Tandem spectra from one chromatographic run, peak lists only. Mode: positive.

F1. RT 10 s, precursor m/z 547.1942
337.105	100
338.108	20
233.078	16
339.108	3
234.084	2

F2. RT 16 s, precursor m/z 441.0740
203.053	100
80.949	91
365.106	43
82.946	29
195.012	23
261.012	23
135.003	17
96.923	17
225.033	15
177.003	14
337.105	9
165.004	9
183.051	8
439.143	7
263.011	7
213.022	7
116.992	6
263.063	6

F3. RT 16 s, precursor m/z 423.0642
365.106	100
203.051	12
173.032	10
366.109	10
259.024	7
161.032	7
175.028	6
143.020	5
191.040	5
245.065	5
241.014	5
174.032	4
155.021	4
263.064	4
265.065	4
264.064	3
204.043	3
205.039	3

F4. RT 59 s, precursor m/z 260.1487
171.088	100
180.093	55
217.077	46
118.048	20
127.054	16
199.066	16
144.064	14
162.083	11
235.087	9
151.072	7
125.098	7
191.060	5
143.109	5
159.035	5
107.088	4
181.056	4
172.089	3
173.050	3

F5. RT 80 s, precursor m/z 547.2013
337.110	100
338.111	21
233.082	13
365.141	5
339.118	3

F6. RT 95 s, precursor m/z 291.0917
139.041	100
123.047	56
147.047	27
161.062	19
207.070	17
179.072	12
140.044	10
119.050	7
189.059	7
143.052	5
124.048	5
148.052	4
165.056	4
137.028	4
149.063	3
105.035	3
97.031	3
177.058	3

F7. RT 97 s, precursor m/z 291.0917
139.042	100
123.047	62
147.047	38
161.061	17
207.067	10
165.058	8
124.049	7
140.043	6
179.075	6
189.058	6
143.051	6
119.052	5
111.048	4
115.058	4
105.037	3
163.043	3
215.023	3
95.049	3

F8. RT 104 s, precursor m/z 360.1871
163.079	100
105.036	86
181.054	10
164.083	10
106.041	4
149.063	4

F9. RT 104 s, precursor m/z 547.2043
337.111	100
338.115	18
233.083	13

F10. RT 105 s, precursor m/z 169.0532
111.010	100
126.035	29
141.058	29
68.999	11
112.014	6
109.030	5
127.039	5
84.961	5
124.018	5
109.069	4
102.973	4
81.036	4
98.038	3
154.027	3
105.044	2

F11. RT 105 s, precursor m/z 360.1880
163.079	100
105.036	67
181.053	10
164.081	7
215.029	3
106.041	3
285.077	2
149.063	2

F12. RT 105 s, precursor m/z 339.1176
337.111	100
105.037	59
163.079	41
215.027	10
339.118	6
169.053	5

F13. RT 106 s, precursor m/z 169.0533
111.010	100
141.057	29
126.034	27
69.000	12
127.038	6
84.962	6
112.013	6
142.059	5
124.017	4
154.030	4
111.045	3
81.036	3
109.031	3
96.020	2
98.037	2

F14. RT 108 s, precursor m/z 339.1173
337.111	100
105.036	38
163.078	25
149.063	6
215.029	5
169.054	4
285.067	4
149.018	4

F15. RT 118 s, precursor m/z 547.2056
337.112	100
338.115	22
233.083	12
339.117	3

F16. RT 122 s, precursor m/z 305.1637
305.164	100
137.063	34
138.066	4
105.039	2
151.043	2
122.040	2
168.997	2

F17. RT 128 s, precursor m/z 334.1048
149.064	100
105.036	30
150.067	12
106.040	3

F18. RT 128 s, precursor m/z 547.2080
337.113	100
338.117	24
233.084	14
339.118	2

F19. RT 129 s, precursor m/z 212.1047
105.037	100
149.064	50
95.051	13
106.040	7
150.068	7
77.042	6
84.963	3

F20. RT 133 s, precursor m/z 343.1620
163.080	100
105.037	91
185.086	39
153.059	28
154.066	11
164.083	9
106.040	9
125.063	7
170.065	4
215.027	3
149.062	3
179.006	3

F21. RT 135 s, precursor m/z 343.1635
105.036	100
163.080	76
185.087	46
153.060	30
154.067	15
164.086	9
106.040	8
125.064	7
170.062	3
169.053	2
149.063	2

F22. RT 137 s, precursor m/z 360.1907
163.080	100
105.037	83
181.055	32
164.084	11
106.040	8
182.061	5
95.050	4
215.025	3

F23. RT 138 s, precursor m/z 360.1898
163.080	100
105.037	79
181.055	37
164.084	8
106.041	6
149.064	4
182.058	4
199.067	4
215.028	3
140.051	2
153.060	2
259.054	2

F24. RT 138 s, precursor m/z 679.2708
365.146	100
337.114	48
366.150	24
338.117	9
367.148	3
365.067	2
337.041	2

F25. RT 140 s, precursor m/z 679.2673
365.147	100
337.114	51
366.150	25
338.119	10
367.151	4

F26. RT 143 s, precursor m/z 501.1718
501.170	100
261.116	15
283.161	9
337.118	7
317.097	6
185.088	6
149.066	6
261.077	5

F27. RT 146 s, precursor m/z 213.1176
105.038	100
149.064	44
167.075	33
95.053	17
106.041	13
107.053	10
77.042	9
150.068	7
135.084	7
123.050	5
91.054	4
103.060	3
152.051	3
79.057	3
124.054	3
137.063	3
137.099	3
165.056	3

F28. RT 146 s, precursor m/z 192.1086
192.108	100
97.068	33
149.089	32
150.095	30
107.052	19
134.064	17
95.089	12
108.083	11
107.077	10
135.048	10
81.074	8
141.097	7
79.056	6
106.067	6
93.073	6
123.087	5
105.071	5
132.083	5

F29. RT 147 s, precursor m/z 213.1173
105.038	100
167.076	91
149.064	44
107.052	33
123.049	19
95.052	15
103.058	13
135.084	11
106.042	10
105.074	10
77.042	9
147.047	8
163.080	8
151.046	8
168.078	7
122.039	7
124.054	7
150.069	6

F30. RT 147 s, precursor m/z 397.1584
397.159	100
234.094	36
235.100	28
167.076	27
215.028	25
197.021	11
105.036	10
237.033	8
185.050	8
149.064	7
285.068	5
287.090	5

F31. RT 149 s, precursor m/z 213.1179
105.037	100
149.065	39
167.075	23
95.053	13
106.043	10
107.051	10
79.058	9
123.048	7
135.086	7
103.058	6
150.069	6
77.042	6
124.054	5
122.041	4
119.055	4
120.061	4
155.113	4
91.059	3

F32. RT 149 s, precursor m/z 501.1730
501.173	100
185.088	15
153.060	3
259.073	3
317.094	3
313.069	2
186.091	2
403.103	2
411.135	2
177.015	2
268.078	2
301.066	2
219.026	1
385.093	1
445.113	1
201.013	1
471.119	1
232.070	1

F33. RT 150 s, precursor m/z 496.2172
185.087	100
153.060	18
186.090	12
209.087	10
197.088	8
227.099	7
154.066	6
167.076	5
170.063	5
194.063	4
251.133	4
268.080	4
115.042	3
251.099	3
263.099	3
133.054	3
403.105	3
125.063	3

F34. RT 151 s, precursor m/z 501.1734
501.173	100
185.086	16
186.090	4
403.104	4
153.059	4
317.094	3
170.063	3
259.076	3
237.036	2
268.076	2
301.068	2
313.070	2
159.001	2
154.065	2
445.119	2
219.024	2
223.066	1
177.012	1

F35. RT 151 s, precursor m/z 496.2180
185.087	100
153.060	20
227.098	11
209.087	10
186.090	9
197.088	9
154.067	9
170.063	8
194.063	6
167.075	5
403.105	4
115.043	4
133.054	4
259.074	4
263.100	4
281.112	4
97.032	4
268.079	3

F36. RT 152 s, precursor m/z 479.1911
209.087	100
185.087	86
197.087	77
194.063	72
227.099	69
167.075	48
251.133	47
263.101	40
195.069	27
281.112	25
153.060	25
178.067	24
251.099	22
182.064	16
235.104	14
223.105	13
221.086	12
85.032	12

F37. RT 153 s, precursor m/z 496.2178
185.087	100
153.060	26
197.088	11
186.091	10
170.063	9
227.100	9
209.087	8
154.066	7
115.044	7
194.062	6
167.076	6
133.053	5
283.160	5
97.032	4
251.132	3
337.116	3
263.099	3
125.062	3

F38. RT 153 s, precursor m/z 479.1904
209.088	100
194.064	87
185.087	86
197.086	82
227.099	58
167.077	37
263.099	37
153.059	35
251.100	34
195.070	28
251.134	26
210.089	21
170.062	20
178.067	19
115.043	17
182.063	16
186.090	16
281.109	14

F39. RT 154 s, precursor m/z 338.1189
338.121	100
105.037	33
215.030	21
207.027	15
247.094	14

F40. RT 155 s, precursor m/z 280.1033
124.091	100
204.051	61
108.049	57
156.017	47
92.053	37
213.121	20
186.040	12
125.094	9
122.076	8
205.053	6
110.064	5
109.052	5
93.058	4
157.020	4
95.064	4
123.083	3
206.048	3
214.124	2

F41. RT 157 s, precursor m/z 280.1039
124.092	100
108.048	59
204.051	58
156.017	48
92.053	38
213.121	20
186.040	13
122.076	9
125.094	8
205.054	6
110.064	6
109.052	5
95.065	5
125.077	4
93.058	4
123.083	4
157.020	3
214.124	3

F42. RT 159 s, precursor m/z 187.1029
95.089	100
123.085	61
79.058	26
81.073	22
105.074	19
93.074	12
67.058	7
95.054	7
151.078	6
125.064	6
109.071	5
72.939	5
97.070	5
105.047	4
159.088	4
124.091	4
80.064	4
82.076	4

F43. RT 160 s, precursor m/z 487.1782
301.085	100
209.086	40
302.085	17
261.071	6
281.146	4
210.088	4
105.037	4
303.082	3
243.069	3
299.156	3
241.149	3
251.126	3
299.120	3
226.032	3
233.089	3
267.126	2
304.085	2
289.114	2

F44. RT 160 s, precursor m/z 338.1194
338.118	100
105.037	44
215.029	30
285.078	20
197.020	17

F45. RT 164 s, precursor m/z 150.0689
105.038	100
95.052	37
77.043	24
106.045	8
96.058	4
78.046	3
93.060	3

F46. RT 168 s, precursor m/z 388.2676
133.091	100
89.063	93
177.117	32
371.241	11
283.184	5
90.067	5
134.095	5
87.047	5
105.038	5
178.121	4
195.133	4
215.032	4
213.058	3
239.161	3
217.089	3
253.092	3
267.066	3
327.211	3

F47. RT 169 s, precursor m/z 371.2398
89.064	100
133.091	57
245.079	19
227.067	18
84.962	17
205.046	16
187.035	15
169.022	13
177.119	12
209.054	12
149.065	10
233.085	7
102.971	6
246.082	6
105.040	4
285.074	4
215.028	4
369.204	4

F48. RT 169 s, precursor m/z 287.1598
167.076	100
107.054	34
163.082	26
135.085	18
195.108	17
180.085	13
154.067	10
168.083	10
103.059	7
131.058	7
137.063	6
105.077	6
165.097	5
149.062	5
145.106	5
152.054	4
197.022	4
215.030	4

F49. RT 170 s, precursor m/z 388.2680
89.064	100
133.091	77
177.119	21
371.242	13
90.067	4
107.074	4
237.112	4
372.249	3
215.025	3
134.092	2
205.100	2
108.079	2

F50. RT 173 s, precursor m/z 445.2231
265.153	100
193.093	31
247.143	27
187.120	19
233.088	19
217.131	16
159.087	14
266.158	14
199.119	13
159.122	10
175.083	10
211.121	9
111.048	9
229.130	8
145.105	7
173.139	7
123.084	6
87.047	6

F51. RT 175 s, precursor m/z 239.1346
239.135	100
105.038	47
163.080	12
207.107	10
95.054	10
221.119	8
123.047	7
135.050	6
91.059	5
123.090	5
131.090	4
121.070	4
183.040	4
147.079	4

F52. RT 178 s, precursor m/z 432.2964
133.091	100
89.064	98
177.119	34
415.270	17
134.095	6
87.048	6
178.122	5
90.067	5
221.148	5
371.241	4
249.075	3
107.076	3
105.038	3
327.216	3
416.272	3
149.065	2

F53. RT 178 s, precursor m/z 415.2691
89.064	100
133.092	63
202.116	45
239.133	23
145.055	18
177.120	16
123.123	13
87.048	9
90.067	8
241.111	8
247.036	8
231.061	6
249.076	5
131.077	5
107.074	5
216.132	5
149.066	4
257.082	4

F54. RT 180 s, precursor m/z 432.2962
89.063	100
133.092	84
177.118	30
249.076	25
209.005	14
203.069	11
213.051	10
415.267	9
231.066	8
134.096	8
185.056	8
247.035	7
105.038	6
241.081	6
225.122	6
275.089	6
227.014	5
151.047	5

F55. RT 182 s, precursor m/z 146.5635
105.039	100
95.053	26
77.042	19

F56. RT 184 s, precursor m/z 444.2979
235.095	100
201.053	89
233.086	84
217.083	62
219.062	52
101.063	49
267.165	48
281.116	42
215.070	40
283.137	34
105.038	32
213.053	27
133.091	27
301.142	27
199.074	25
319.154	24
215.038	24
261.111	23

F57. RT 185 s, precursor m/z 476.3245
133.092	100
89.063	59
267.167	47
177.119	44
459.297	26
265.151	13
233.087	10
268.169	8
221.146	7
134.095	6
460.306	4
131.075	4
261.116	4
415.271	3
235.095	3
178.122	3
87.049	3
283.189	3

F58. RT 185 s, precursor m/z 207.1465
97.069	100
81.074	34
95.090	28
141.098	22
123.085	20
105.075	15
105.039	14
166.091	13
79.059	12
133.108	11
95.054	9
85.030	7
91.060	7
99.085	7
147.043	7
149.103	6
77.043	6
161.065	6

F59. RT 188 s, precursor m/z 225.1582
121.034	100
165.061	39
123.086	26
105.039	23
135.087	23
105.075	20
149.102	20
99.050	17
95.090	15
93.074	13
121.107	12
109.108	12
109.072	12
95.054	11
133.107	11
97.070	11
207.148	10
81.073	9

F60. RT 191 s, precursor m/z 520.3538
133.092	100
89.064	54
177.120	41
503.325	21
221.147	8
504.329	7
134.096	6
337.120	6
267.169	5
178.123	4
87.048	4
459.294	3
291.134	3
281.147	3
175.103	3
279.128	3
265.174	3
131.075	3

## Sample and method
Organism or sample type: Homo sapiens
Acquired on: maXis
Preparation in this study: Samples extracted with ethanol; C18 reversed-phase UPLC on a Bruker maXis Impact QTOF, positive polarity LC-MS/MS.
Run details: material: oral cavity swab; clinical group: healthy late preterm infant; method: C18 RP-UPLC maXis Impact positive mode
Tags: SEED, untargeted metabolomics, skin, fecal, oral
